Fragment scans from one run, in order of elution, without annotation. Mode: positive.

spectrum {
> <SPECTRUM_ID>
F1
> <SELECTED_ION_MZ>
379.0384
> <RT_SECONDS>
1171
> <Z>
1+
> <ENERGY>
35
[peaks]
Mz 311.021 Int 100
Mz 310.136 Int 41
}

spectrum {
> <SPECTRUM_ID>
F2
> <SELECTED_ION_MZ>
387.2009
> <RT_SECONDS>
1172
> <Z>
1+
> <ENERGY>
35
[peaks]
Mz 207.169 Int 100
Mz 368.857 Int 54
Mz 224.902 Int 37
Mz 149.151 Int 12
Mz 354.139 Int 8
Mz 189.098 Int 5
Mz 371.756 Int 5
Mz 165.114 Int 5
Mz 351.043 Int 4
Mz 367.355 Int 4
Mz 350.019 Int 4
Mz 369.697 Int 4
Mz 378.240 Int 4
Mz 362.788 Int 3
Mz 340.106 Int 3
Mz 151.066 Int 3
Mz 346.140 Int 3
Mz 339.176 Int 3
Mz 377.447 Int 3
Mz 357.072 Int 2
Mz 341.095 Int 2
Mz 163.055 Int 2
}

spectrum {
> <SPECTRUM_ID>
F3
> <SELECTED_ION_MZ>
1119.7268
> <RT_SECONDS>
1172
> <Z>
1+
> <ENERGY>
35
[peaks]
Mz 1087.463 Int 100
Mz 883.724 Int 49
Mz 1091.996 Int 37
Mz 519.251 Int 27
Mz 890.645 Int 25
Mz 448.197 Int 22
Mz 948.968 Int 7
}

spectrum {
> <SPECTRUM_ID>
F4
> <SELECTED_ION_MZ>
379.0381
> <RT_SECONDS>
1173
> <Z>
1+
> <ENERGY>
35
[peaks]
Mz 310.960 Int 100
Mz 309.970 Int 32
}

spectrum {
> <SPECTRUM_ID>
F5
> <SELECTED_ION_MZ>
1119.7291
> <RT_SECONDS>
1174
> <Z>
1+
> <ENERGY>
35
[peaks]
Mz 810.883 Int 100
Mz 954.277 Int 91
Mz 1084.627 Int 86
Mz 1092.607 Int 62
Mz 964.643 Int 36
}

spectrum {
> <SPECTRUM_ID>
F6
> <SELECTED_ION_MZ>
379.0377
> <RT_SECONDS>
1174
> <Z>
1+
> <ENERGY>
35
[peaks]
Mz 310.987 Int 100
Mz 310.042 Int 36
}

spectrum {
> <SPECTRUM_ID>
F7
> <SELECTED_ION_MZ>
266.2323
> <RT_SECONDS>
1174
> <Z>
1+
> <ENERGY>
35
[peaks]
Mz 238.018 Int 100
Mz 201.960 Int 52
Mz 250.944 Int 33
Mz 167.087 Int 11
Mz 166.157 Int 10
Mz 236.016 Int 10
Mz 203.143 Int 8
Mz 225.145 Int 7
Mz 250.055 Int 7
Mz 248.140 Int 6
Mz 173.937 Int 6
Mz 238.924 Int 5
Mz 138.065 Int 3
Mz 146.880 Int 3
Mz 195.122 Int 3
Mz 249.163 Int 2
Mz 222.884 Int 2
Mz 230.163 Int 2
}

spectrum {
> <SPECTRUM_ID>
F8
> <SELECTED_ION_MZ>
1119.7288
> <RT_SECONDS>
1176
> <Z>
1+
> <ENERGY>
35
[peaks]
Mz 811.092 Int 100
Mz 957.067 Int 75
Mz 1028.623 Int 53
Mz 691.291 Int 48
Mz 1008.890 Int 25
Mz 624.441 Int 25
Mz 567.180 Int 10
}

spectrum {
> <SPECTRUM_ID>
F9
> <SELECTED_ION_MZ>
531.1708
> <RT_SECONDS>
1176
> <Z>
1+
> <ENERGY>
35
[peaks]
Mz 369.047 Int 100
Mz 207.141 Int 99
Mz 351.094 Int 31
Mz 175.079 Int 12
Mz 225.156 Int 2
}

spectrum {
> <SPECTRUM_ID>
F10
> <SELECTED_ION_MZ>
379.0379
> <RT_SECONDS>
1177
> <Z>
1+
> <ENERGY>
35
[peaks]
Mz 310.991 Int 100
Mz 310.001 Int 27
}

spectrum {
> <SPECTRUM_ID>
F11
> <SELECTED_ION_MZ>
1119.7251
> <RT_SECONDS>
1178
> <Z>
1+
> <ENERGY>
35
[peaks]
Mz 1101.475 Int 100
Mz 957.423 Int 96
Mz 1060.720 Int 80
}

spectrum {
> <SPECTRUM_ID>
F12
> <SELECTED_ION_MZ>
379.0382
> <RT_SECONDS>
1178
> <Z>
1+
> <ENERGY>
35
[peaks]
Mz 310.897 Int 100
Mz 309.927 Int 30
}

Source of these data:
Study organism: Brassica oleracea var. capitata
MS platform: LTQ-FT (Thermo Fisher Scientific)
Sample: tissue: leaf; cultivar: Kanpachi; organism: Brassica oleracea var. capitata
Project: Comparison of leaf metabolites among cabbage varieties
